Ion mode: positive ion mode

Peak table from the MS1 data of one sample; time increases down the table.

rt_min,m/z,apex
4.08,437.998,6.8e1
4.09,111.987,1.7e1
4.12,139.027,1.0e1
4.15,445.118,2.4e1
4.16,1129.328,6.4e1
4.17,584.631,6.1e0
4.20,139.997,9.8e0
4.23,655.194,5.2e1
4.23,611.166,4.9e1
4.23,757.217,4.3e1
4.24,128.957,5.6e1
4.25,186.967,3.0e1
4.28,633.130,3.5e1
4.28,1214.244,1.2e1
4.30,279.179,2.8e1
4.30,325.047,2.3e1
4.30,111.018,2.3e1
4.30,100.513,1.1e1
4.31,112.972,8.0e0
4.34,339.064,1.8e1
4.34,156.970,8.1e0
4.34,169.972,5.1e0
4.35,130.971,5.7e1
4.35,737.139,1.3e1
4.35,115.971,1.6e1
4.36,143.958,8.1e0
4.37,111.985,1.9e1
4.38,105.036,5.4e1
4.38,115.959,8.1e0
4.38,568.137,4.6e0
4.39,209.085,8.1e0
4.40,611.166,3.5e1
4.41,1465.297,3.8e1
4.42,886.157,9.1e0
4.44,143.966,8.5e0
4.46,110.027,1.0e1
4.47,158.969,1.0e2
4.48,128.956,5.1e1
4.48,153.128,5.1e0
4.52,177.057,7.1e0
4.52,102.087,5.1e0
4.52,692.051,4.1e0
4.54,596.180,9.3e1
4.54,114.961,9.0e0
4.54,809.062,7.1e0
4.57,111.023,4.3e1
4.57,111.524,5.1e0
4.57,128.957,5.7e1
4.57,110.022,1.6e1
4.57,423.128,1.3e1
4.59,840.108,1.9e1
4.60,182.987,7.9e0
4.61,158.966,1.0e2
4.61,131.973,9.1e0
4.62,111.986,2.8e1
4.62,583.154,1.8e1
4.63,734.107,1.1e1
4.63,102.093,9.1e0
4.63,149.952,8.4e0
4.64,1307.320,2.1e1
4.65,701.172,9.0e1
4.66,110.016,1.1e1
4.66,182.974,1.1e1
4.68,147.048,7.4e1
4.68,130.969,6.2e1
4.68,141.963,5.1e1
4.68,114.967,8.3e0
4.68,147.052,9.4e1
4.68,115.964,1.1e1
4.68,145.941,1.0e1
4.68,114.071,8.1e0
4.69,595.176,6.7e1
4.70,102.089,9.0e0
4.71,130.973,5.9e1
4.72,287.066,6.9e1
4.72,141.970,5.1e1
4.72,112.962,9.7e0
4.73,149.029,8.1e0
4.75,113.968,7.0e1
4.75,339.085,6.4e1
4.75,142.975,6.8e0
4.76,172.003,1.1e1
4.77,171.156,7.1e0
4.78,112.018,2.4e1
4.80,111.988,3.4e1
4.81,169.988,1.4e1
4.82,577.159,5.4e1
4.83,821.286,1.2e1
4.84,186.962,3.2e1
4.84,1654.322,2.1e1
4.84,757.227,2.1e1
4.84,165.059,1.1e1
4.85,806.875,1.3e1
4.85,112.963,8.5e0
4.85,428.076,4.4e1
4.85,833.226,3.4e1
4.85,828.181,3.0e1
4.86,177.061,9.3e1
4.86,817.218,1.7e1
4.86,776.654,1.5e1
